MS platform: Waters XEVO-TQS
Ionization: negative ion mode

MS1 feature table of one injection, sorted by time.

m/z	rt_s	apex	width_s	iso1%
810.303	320	1.8e6	24	-
214.560	320	1.8e6	16	-
189.586	320	1.6e6	20	-
215.008	320	1.5e6	12	-
762.930	322	3.6e6	35	-
762.866	322	3.4e6	31	-
762.802	322	3.1e6	18	-
311.120	322	2.9e6	31	-
125.869	322	2.8e6	29	-
225.382	322	2.4e6	29	-
288.966	322	2.4e6	14	-
189.714	322	2.4e6	14	-
738.603	322	2.2e6	14	-
207.516	322	2.0e6	51	-
313.169	322	2.0e6	10	-
810.623	322	1.9e6	18	-
764.338	322	1.9e6	16	-
763.762	322	1.7e6	14	-
500.638	322	1.7e6	20	-
762.290	324	5.7e6	18	-
766.131	324	3.4e6	22	-
834.438	324	3.2e6	51	-
763.378	324	2.9e6	20	-
790.266	324	2.3e6	20	-
834.566	324	2.1e6	27	-
738.667	324	2.0e6	16	-
834.950	324	1.9e6	14	-
312.785	324	1.8e6	18	-
123.435	324	1.7e6	22	-
762.034	326	3.9e6	29	-
221.732	326	3.6e6	39	-
205.403	326	3.5e6	55	-
761.906	326	3.1e6	22	-
763.442	326	3.0e6	39	-
763.122	326	2.9e6	39	-
221.604	326	2.9e6	31	-
763.186	326	2.8e6	18	-
324.823	326	2.5e6	47	-
767.667	326	2.4e6	18	-
208.092	326	2.1e6	29	-
124.075	326	2.1e6	33	-
283.331	326	2.1e6	14	-
189.970	326	1.8e6	22	-
498.141	328	2.7e7	14	-
498.077	328	2.5e7	8	-
498.333	328	2.5e7	12	-
498.461	328	2.4e7	10	-
498.269	328	2.3e7	8	-
497.885	328	2.1e7	14	-
497.821	328	2.1e7	8	-
498.589	328	1.7e7	8	-
497.757	328	1.5e7	10	-
498.781	328	1.5e7	12	-
498.717	328	1.4e7	10	-
499.294	328	1.1e7	8	-
498.845	328	1.1e7	8	-
498.973	328	9.9e6	8	-
224.037	328	5.0e6	27	-
223.461	328	4.2e6	45	-
123.627	328	3.3e6	65	-
208.028	328	2.9e6	22	-
531.113	328	2.6e6	12	-
292.808	328	2.6e6	29	-
283.075	328	2.3e6	18	-
766.899	328	2.3e6	43	-
125.997	328	2.2e6	10	-
738.475	328	2.2e6	22	-
292.615	328	2.1e6	16	-
189.842	328	1.7e6	12	-
291.079	330	8.3e6	10	-
291.335	330	7.5e6	12	-
290.887	330	6.9e6	10	-
290.630	330	4.2e6	12	-
221.411	330	4.0e6	16	-
204.122	330	3.8e6	49	-
225.894	330	3.8e6	37	-
221.668	330	3.6e6	24	-
223.973	330	3.5e6	29	-
221.540	330	3.2e6	39	-
764.274	330	3.2e6	24	-
221.924	330	3.0e6	41	-
766.387	330	3.0e6	67	-
766.835	330	3.0e6	45	-
293.064	330	2.5e6	29	-
221.475	330	2.5e6	43	-
293.192	330	2.3e6	18	-
125.933	330	2.1e6	39	-
834.182	330	1.7e6	35	-
61.186	330	1.6e6	14	-
291.143	332	9.5e6	8	-
291.271	332	7.8e6	10	-
290.951	332	6.9e6	12	-
291.015	332	6.6e6	10	-
291.399	332	6.5e6	14	-
290.759	332	6.5e6	10	-
291.207	332	6.5e6	12	-
291.463	332	6.1e6	8	-
223.781	332	5.8e6	27	-
290.823	332	5.5e6	14	-
290.695	332	5.2e6	16	-
223.653	332	5.1e6	47	-
291.527	332	4.4e6	8	-
223.909	332	4.3e6	24	-
205.467	332	3.5e6	65	-
221.988	332	3.1e6	63	-
225.638	332	3.1e6	43	-
206.107	332	3.1e6	80	-
738.411	332	3.0e6	27	-
225.510	332	2.9e6	24	-
203.290	332	2.7e6	22	-
125.805	332	2.7e6	29	-
226.086	332	2.6e6	16	-
124.139	332	2.5e6	39	-
225.574	332	2.4e6	51	-
221.796	332	2.4e6	51	-
310.672	332	2.4e6	14	-
224.293	332	2.4e6	24	-
834.246	332	2.1e6	16	-
280.770	332	1.9e6	24	-
764.530	332	1.9e6	22	-
204.058	334	4.7e6	18	-
223.845	334	4.6e6	39	-
205.979	334	4.4e6	24	-
205.595	334	4.2e6	55	-
203.930	334	3.7e6	35	-
223.589	334	3.6e6	61	-
281.090	334	3.6e6	14	-
766.707	334	3.5e6	59	-
225.958	334	3.4e6	43	-
225.766	334	3.2e6	33	-
281.154	334	2.9e6	10	-
123.563	334	2.5e6	31	-
254.965	334	2.5e6	18	-
767.283	334	2.5e6	45	-
297.482	334	2.4e6	41	-
123.883	334	2.2e6	53	-
280.706	334	2.2e6	14	-
207.708	334	2.1e6	20	-
221.347	334	2.0e6	20	-
280.642	334	2.0e6	14	-
226.214	334	1.7e6	16	-
189.394	334	1.5e6	16	-
205.659	336	4.6e6	55	-
223.397	336	4.3e6	35	-
205.915	336	4.3e6	65	-
205.787	336	4.3e6	80	-
203.994	336	4.1e6	55	-
212.831	336	3.8e6	53	-
225.830	336	3.5e6	43	-
222.052	336	3.3e6	33	-
223.268	336	2.7e6	39	-
317.139	336	2.5e6	18	-
221.283	336	2.3e6	22	-
207.324	336	1.8e6	18	-
835.270	336	1.7e6	20	-
277.056	339	4.5e6	18	-
225.702	339	3.5e6	39	-
62.275	339	3.4e6	77	-
203.354	339	3.3e6	45	-
280.898	339	2.9e6	22	-
203.418	339	2.7e6	37	-
317.267	339	2.6e6	22	-
315.474	339	2.1e6	20	-
767.603	339	2.1e6	10	-
762.802	339	2.1e6	10	-
207.004	339	1.9e6	18	-
810.559	339	1.8e6	51	-
226.278	339	1.7e6	22	-
205.851	341	3.8e6	90	-
124.011	341	3.0e6	47	-
767.475	341	2.6e6	22	-
123.947	341	2.4e6	51	-
315.346	341	2.2e6	27	-
172.937	341	2.0e6	16	-
172.745	341	2.0e6	8	-
61.955	343	7.4e6	73	-
135.346	343	5.2e6	53	-
203.738	343	4.6e6	71	-
205.531	343	3.9e6	20	-
206.171	343	3.5e6	24	-
767.219	343	3.4e6	37	-
203.610	343	3.0e6	69	-
61.443	343	3.0e6	67	-
766.131	343	3.0e6	24	-
123.691	343	2.1e6	33	-
294.921	345	2.2e7	10	-
295.113	345	2.1e7	10	-
295.241	345	1.9e7	10	-
295.177	345	1.9e7	12	-
295.305	345	1.7e7	10	-
295.049	345	1.7e7	12	-
294.792	345	1.7e7	10	-
294.857	345	1.6e7	12	-
294.985	345	1.6e7	12	-
294.729	345	1.6e7	12	-
294.664	345	1.5e7	12	-
295.369	345	1.5e7	10	-
294.600	345	1.2e7	10	-
295.561	345	9.6e6	8	-
295.497	345	7.3e6	16	-
